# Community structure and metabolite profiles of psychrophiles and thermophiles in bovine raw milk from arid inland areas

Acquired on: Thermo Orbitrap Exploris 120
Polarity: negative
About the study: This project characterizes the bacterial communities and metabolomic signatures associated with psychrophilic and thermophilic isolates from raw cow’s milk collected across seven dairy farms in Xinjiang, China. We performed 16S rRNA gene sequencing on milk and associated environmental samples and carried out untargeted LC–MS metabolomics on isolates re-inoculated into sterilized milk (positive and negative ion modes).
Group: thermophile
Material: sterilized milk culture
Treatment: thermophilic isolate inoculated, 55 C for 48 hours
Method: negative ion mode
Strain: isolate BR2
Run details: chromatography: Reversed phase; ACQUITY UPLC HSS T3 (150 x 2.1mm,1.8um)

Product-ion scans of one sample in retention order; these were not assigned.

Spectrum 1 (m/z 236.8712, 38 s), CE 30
#m/z	Relative intensity %
236.8716	100
78.3560	16
141.6141	16
80.4446	16
56.7436	15

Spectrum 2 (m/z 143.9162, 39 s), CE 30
#m/z	Relative intensity %
99.9262	100
143.9164	25
77.0497	5
73.9636	5

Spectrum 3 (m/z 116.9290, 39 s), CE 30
#m/z	Relative intensity %
116.9291	100
73.0299	4
99.9262	2

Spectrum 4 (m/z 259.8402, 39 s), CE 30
#m/z	Relative intensity %
179.8832	100
259.8403	7

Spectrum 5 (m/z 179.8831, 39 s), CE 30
#m/z	Relative intensity %
179.8832	100
99.9260	9
64.3635	4

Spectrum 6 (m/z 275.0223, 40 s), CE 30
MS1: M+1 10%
#m/z	Relative intensity %
275.0222	100
159.0116	95
115.0046	33
194.9075	21
195.8624	18

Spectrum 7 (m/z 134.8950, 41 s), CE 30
#m/z	Relative intensity %
134.8952	100
116.0077	43
72.0178	12
117.0089	10
73.9966	5
123.8433	4
71.0145	4
113.0373	4
52.9444	3

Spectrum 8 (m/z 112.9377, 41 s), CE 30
#m/z	Relative intensity %
112.9378	100
44.9984	15
68.9962	14
95.9531	10
41.9986	6
85.0303	6
84.0098	5
68.8976	5

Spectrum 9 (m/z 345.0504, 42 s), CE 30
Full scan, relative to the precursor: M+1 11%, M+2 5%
#m/z	Relative intensity %
345.0511	100
241.0035	9
96.9606	7
339.6087	6
183.3243	6
109.6971	6
225.4771	5

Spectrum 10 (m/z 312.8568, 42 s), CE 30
#m/z	Relative intensity %
240.8722	100
149.5686	12
156.8948	12
178.6515	11
169.1635	10
73.6039	9

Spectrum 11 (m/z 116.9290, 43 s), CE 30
#m/z	Relative intensity %
116.9290	100
73.0298	6
99.9261	2
99.0092	1
74.0249	1

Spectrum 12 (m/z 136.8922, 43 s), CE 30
#m/z	Relative intensity %
136.8923	100
93.0350	1
99.9268	1

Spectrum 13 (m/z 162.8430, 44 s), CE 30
#m/z	Relative intensity %
162.8428	100
102.0219	4
133.0518	4
57.0830	4
45.0268	4

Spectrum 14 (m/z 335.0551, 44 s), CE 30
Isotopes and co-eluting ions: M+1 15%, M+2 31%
#m/z	Relative intensity %
137.0250	100
178.8588	31
263.8469	21
179.8592	20
61.9891	19
221.0014	18

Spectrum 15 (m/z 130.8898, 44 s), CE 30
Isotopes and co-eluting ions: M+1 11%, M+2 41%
#m/z	Relative intensity %
130.8899	100
68.9982	1

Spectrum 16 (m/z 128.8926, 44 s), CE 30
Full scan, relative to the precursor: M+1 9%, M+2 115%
#m/z	Relative intensity %
128.8927	100
85.0299	2
57.0349	1
59.0141	1
85.0662	1
84.9391	1

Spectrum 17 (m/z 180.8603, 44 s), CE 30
#m/z	Relative intensity %
180.8600	100
60.4283	3
49.8658	3
58.2470	3
53.0862	3
51.9338	3

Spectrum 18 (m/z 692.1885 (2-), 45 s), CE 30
#m/z	Relative intensity %
1313.4316	100
179.0567	80
1314.4335	38
545.1735	25
1133.3785	21
341.1087	19
161.0466	14
1151.3833	12
383.1211	12
323.0995	12
305.0888	9
869.2821	9
707.2182	8
827.2705	8
485.1529	7
221.0676	6
1134.3666	6
989.3158	6
180.0612	5
219.0527	5
647.2045	5
503.1613	5
809.2607	5
1315.4120	4
990.3680	4
287.0779	4

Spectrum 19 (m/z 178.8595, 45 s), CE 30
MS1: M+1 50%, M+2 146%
#m/z	Relative intensity %
178.8593	100
75.0097	6
159.9642	4

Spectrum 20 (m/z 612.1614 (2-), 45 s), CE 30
#m/z	Relative intensity %
179.0564	100
1151.3665	68
1152.3936	50
971.3197	26
383.1196	21
143.0350	17
1153.3763	17
651.7070	16
349.4998	15
323.1024	15
523.9470	14
953.4632	13
151.8304	13
160.3650	12

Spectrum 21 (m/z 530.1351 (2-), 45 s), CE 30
#m/z	Relative intensity %
179.0571	100
989.3304	82
161.0468	34
143.0353	31
809.2634	29
139.2054	26
195.0120	25
200.7528	23
134.3638	22

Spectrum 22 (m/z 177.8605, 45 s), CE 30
#m/z	Relative intensity %
177.8605	100
158.1746	7
125.1260	6

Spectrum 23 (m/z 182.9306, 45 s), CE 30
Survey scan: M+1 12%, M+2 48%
#m/z	Relative intensity %
61.9886	100
182.9307	90

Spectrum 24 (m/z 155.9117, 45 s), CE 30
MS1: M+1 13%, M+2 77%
#m/z	Relative intensity %
155.9117	100
61.9886	65
126.9034	4

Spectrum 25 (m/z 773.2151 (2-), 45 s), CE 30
#m/z	Relative intensity %
1475.4867	100
179.0570	70
1476.4548	70
244.0682	41
652.2344	37
347.5917	36

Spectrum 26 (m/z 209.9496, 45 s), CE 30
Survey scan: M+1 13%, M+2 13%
#m/z	Relative intensity %
61.9886	100
209.9497	68

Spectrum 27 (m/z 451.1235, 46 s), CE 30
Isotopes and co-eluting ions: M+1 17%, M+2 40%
#m/z	Relative intensity %
415.1465	100
90.1109	90
165.9102	88
349.7639	85
58.9706	80
88.1172	79

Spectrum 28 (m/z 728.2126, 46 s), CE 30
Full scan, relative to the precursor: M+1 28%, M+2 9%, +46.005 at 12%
#m/z	Relative intensity %
713.0304	100
251.8838	90
365.3933	86
480.8159	85

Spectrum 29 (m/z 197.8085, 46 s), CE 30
#m/z	Relative intensity %
197.8087	100
162.8395	82
160.8428	35
53.1072	7

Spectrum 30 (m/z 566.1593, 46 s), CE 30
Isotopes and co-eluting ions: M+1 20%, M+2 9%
#m/z	Relative intensity %
61.9886	100
